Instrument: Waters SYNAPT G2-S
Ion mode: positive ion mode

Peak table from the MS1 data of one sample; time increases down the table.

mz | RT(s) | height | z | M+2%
512.4138 | 969 | 9.0e2 | - | -
227.1841 | 969 | 6.3e2 | - | -
790.6225 | 969 | 6.1e2 | - | -
224.1650 | 969 | 6.0e2 | - | -
737.6363 | 969 | 5.2e2 | - | -
759.6596 | 969 | 4.7e2 | - | -
561.4819 | 969 | 4.4e2 | - | -
371.1007 | 974 | 1.2e3 | - | -
209.0297 | 974 | 6.2e2 | - | -
457.2715 | 974 | 5.0e2 | - | -
445.2617 | 974 | 4.8e2 | - | -
325.2111 | 974 | 4.6e2 | - | -
702.4119 | 974 | 4.1e2 | - | -
709.6061 | 974 | 3.8e2 | - | -
150.1125 | 978 | 1.1e3 | - | -
763.2291 | 978 | 8.3e2 | - | -
745.5473 | 978 | 6.2e2 | - | -
615.1801 | 978 | 5.8e2 | - | -
193.1452 | 978 | 4.5e2 | - | -
684.5603 | 978 | 4.4e2 | - | -
122.9806 | 978 | 4.3e2 | - | -
763.5516 | 978 | 4.2e2 | - | -
761.5601 | 978 | 3.4e2 | - | -
409.2809 | 981 | 1.2e3 | - | -
765.6690 | 981 | 6.1e2 | - | -
717.5144 | 981 | 5.9e2 | - | -
747.5583 | 981 | 4.5e2 | - | -
829.6675 | 986 | 1.8e3 | - | -
505.0982 | 986 | 1.5e3 | - | -
803.6370 | 986 | 1.3e3 | - | -
788.6173 | 986 | 1.1e3 | - | -
835.5873 | 986 | 7.4e2 | - | -
731.5380 | 986 | 5.1e2 | - | -
732.5374 | 986 | 5.0e2 | - | -
522.5950 | 990 | 2.2e3 | - | -
381.2508 | 990 | 2.1e3 | - | -
751.2401 | 990 | 1.6e3 | - | -
815.6350 | 990 | 1.5e3 | - | -
307.2014 | 990 | 9.6e2 | - | -
476.3042 | 990 | 9.0e2 | - | -
759.5576 | 990 | 8.3e2 | - | -
441.3206 | 990 | 6.3e2 | - | -
268.9755 | 990 | 6.2e2 | - | -
777.5760 | 990 | 5.6e2 | - | -
817.6534 | 994 | 1.5e3 | - | -
696.6478 | 994 | 1.2e3 | 1 | -
839.6229 | 994 | 9.2e2 | - | -
842.6599 | 994 | 8.6e2 | - | -
811.7486 | 994 | 6.5e2 | - | -
644.4993 | 994 | 6.4e2 | - | -
789.6448 | 994 | 5.9e2 | - | -
827.6359 | 994 | 5.7e2 | - | -
666.6386 | 994 | 5.3e2 | - | -
814.6110 | 994 | 5.3e2 | - | -
802.6379 | 994 | 5.2e2 | - | -
775.6149 | 994 | 5.0e2 | - | -
401.9846 | 994 | 4.0e2 | - | -
831.6635 | 998 | 9.3e2 | - | -
837.6051 | 998 | 6.3e2 | - | -
766.6754 | 998 | 6.3e2 | - | -
280.1902 | 998 | 6.1e2 | - | -
838.7709 | 998 | 5.9e2 | - | -
551.3248 | 998 | 5.8e2 | - | -
760.5720 | 998 | 5.8e2 | - | -
663.6237 | 998 | 5.5e2 | - | -
565.5644 | 998 | 5.3e2 | - | -
432.0849 | 998 | 5.3e2 | - | -
800.6152 | 998 | 4.6e2 | - | -
551.6299 | 1003 | 5.3e3 | 1 | -
664.4623 | 1003 | 2.0e3 | - | -
764.2142 | 1003 | 1.3e3 | - | -
829.6819 | 1003 | 6.9e2 | - | -
773.5789 | 1003 | 6.7e2 | - | -
407.3349 | 1003 | 6.3e2 | - | -
672.5279 | 1003 | 5.8e2 | - | -
793.7040 | 1003 | 5.7e2 | - | -
250.1801 | 1003 | 5.6e2 | - | -
614.4880 | 1003 | 5.5e2 | - | -
688.1977 | 1006 | 5.7e3 | - | -
133.0862 | 1006 | 1.7e3 | - | -
369.3828 | 1006 | 1.3e3 | - | -
431.0894 | 1006 | 1.1e3 | - | -
607.3948 | 1006 | 9.8e2 | - | -
789.6167 | 1006 | 7.8e2 | - | -
290.1757 | 1006 | 7.3e2 | - | -
690.1926 | 1006 | 7.2e2 | - | -
696.6390 | 1006 | 7.1e2 | - | -
327.0767 | 1006 | 6.3e2 | - | -
341.3558 | 1006 | 5.7e2 | - | -
459.2791 | 1006 | 5.6e2 | - | -
482.4018 | 1006 | 5.3e2 | - | -
437.3124 | 1006 | 5.1e2 | - | -
753.2325 | 1006 | 4.7e2 | - | -
365.2762 | 1006 | 4.7e2 | - | -
149.0597 | 1006 | 3.5e2 | - | -
836.2215 | 1010 | 2.5e3 | - | -
782.7154 | 1010 | 9.4e2 | - | -
238.1801 | 1010 | 8.2e2 | - | -
792.6720 | 1010 | 8.1e2 | - | -
820.7259 | 1010 | 6.9e2 | - | -
234.1851 | 1010 | 6.7e2 | - | -
584.4730 | 1010 | 4.9e2 | - | -
411.3710 | 1010 | 4.7e2 | - | -
664.4545 | 1015 | 2.9e3 | - | -
822.7613 | 1015 | 9.3e2 | - | -
523.5987 | 1015 | 9.2e2 | - | -
846.7137 | 1015 | 7.7e2 | - | -
764.2254 | 1015 | 6.8e2 | - | -
180.1019 | 1015 | 5.4e2 | - | -
700.5590 | 1015 | 4.3e2 | - | -
305.1861 | 1015 | 3.8e2 | - | -
308.1852 | 1018 | 3.3e3 | - | -
206.1176 | 1018 | 1.1e3 | - | -
644.4921 | 1018 | 8.8e2 | - | -
520.1353 | 1018 | 8.8e2 | - | -
354.2829 | 1018 | 8.3e2 | - | -
832.6730 | 1018 | 8.1e2 | - | -
669.6210 | 1018 | 7.8e2 | - | -
158.1541 | 1018 | 7.5e2 | - | -
688.5143 | 1018 | 7.3e2 | - | -
750.5104 | 1018 | 6.5e2 | - | -
760.5820 | 1018 | 6.0e2 | - | -
103.0756 | 1018 | 5.2e2 | - | -
207.1855 | 1018 | 5.2e2 | - | -
752.6295 | 1018 | 5.2e2 | - | -
543.1301 | 1018 | 5.1e2 | - | -
136.0618 | 1018 | 4.4e2 | - | -
221.1374 | 1023 | 4.6e2 | - | -
813.6463 | 1023 | 4.2e2 | - | -
540.1591 | 1023 | 4.0e2 | - | -
773.6208 | 1023 | 3.8e2 | - | -
334.3366 | 1027 | 2.3e3 | - | -
505.1040 | 1027 | 1.2e3 | - | -
228.1019 | 1027 | 8.3e2 | - | -
841.6454 | 1027 | 7.5e2 | - | -
483.3670 | 1027 | 6.4e2 | - | -
783.7280 | 1027 | 4.7e2 | - | -
546.3957 | 1027 | 4.2e2 | - | -
780.7083 | 1031 | 6.0e2 | - | -
669.2048 | 1031 | 5.0e2 | - | -
745.5399 | 1031 | 4.7e2 | - | -
844.6978 | 1031 | 4.6e2 | - | -
212.2010 | 1031 | 4.2e2 | - | -
663.4510 | 1035 | 5.9e3 | - | -
763.2159 | 1035 | 3.1e3 | - | -
342.0177 | 1035 | 1.8e3 | - | -
519.1404 | 1035 | 9.9e2 | - | -
750.5124 | 1035 | 9.1e2 | - | -
170.1366 | 1035 | 9.0e2 | - | -
652.4121 | 1035 | 7.1e2 | - | -
608.3953 | 1035 | 7.0e2 | - | -
252.1959 | 1035 | 6.6e2 | - | -
745.5525 | 1035 | 5.8e2 | - | -
407.3390 | 1035 | 5.7e2 | - | -
328.2090 | 1035 | 5.6e2 | - | -
382.2544 | 1035 | 4.8e2 | - | -
702.4085 | 1035 | 4.3e2 | - | -
638.6110 | 1035 | 3.8e2 | - | -
689.1979 | 1039 | 2.0e3 | - | -
786.5976 | 1039 | 1.5e3 | - | -
696.6412 | 1039 | 8.9e2 | - | -
468.3882 | 1039 | 8.2e2 | - | -
665.4608 | 1039 | 7.9e2 | - | -
614.1683 | 1039 | 7.8e2 | - | -
224.1652 | 1039 | 7.5e2 | - | -
374.3449 | 1039 | 7.2e2 | - | -
732.5475 | 1039 | 7.0e2 | - | -
746.5521 | 1039 | 7.0e2 | - | -
313.2738 | 1039 | 6.4e2 | - | -
262.1803 | 1039 | 5.4e2 | - | -
280.2745 | 1039 | 5.4e2 | - | -
740.4661 | 1039 | 5.2e2 | - | -
239.1764 | 1039 | 5.1e2 | - | -
282.2062 | 1039 | 4.9e2 | - | -
802.6243 | 1039 | 4.2e2 | - | -
325.3292 | 1039 | 4.2e2 | - | -
764.5382 | 1043 | 9.3e2 | 1 | -
600.4672 | 1043 | 9.1e2 | - | -
186.1854 | 1043 | 8.8e2 | - | -
227.1997 | 1043 | 8.7e2 | - | -
539.1675 | 1043 | 6.1e2 | - | -
764.5218 | 1043 | 5.8e2 | - | -
693.1734 | 1043 | 5.7e2 | - | -
808.7209 | 1043 | 4.8e2 | - | -
832.6985 | 1043 | 4.3e2 | - | -
401.2351 | 1043 | 4.2e2 | - | -
237.1585 | 1047 | 8.5e2 | - | -
256.2631 | 1047 | 6.6e2 | - | -
615.1781 | 1047 | 6.2e2 | - | -
533.3422 | 1047 | 6.2e2 | - | -
849.7617 | 1047 | 6.1e2 | - | -
813.6201 | 1047 | 6.1e2 | - | -
540.4426 | 1047 | 5.0e2 | - | -
207.1222 | 1047 | 3.9e2 | - | -
111.0922 | 1047 | 3.9e2 | - | -
519.1359 | 1052 | 1.2e3 | - | -
608.3857 | 1052 | 1.1e3 | - | -
693.1814 | 1052 | 7.9e2 | - | -
814.6255 | 1052 | 7.2e2 | - | -
829.6738 | 1052 | 6.6e2 | - | -
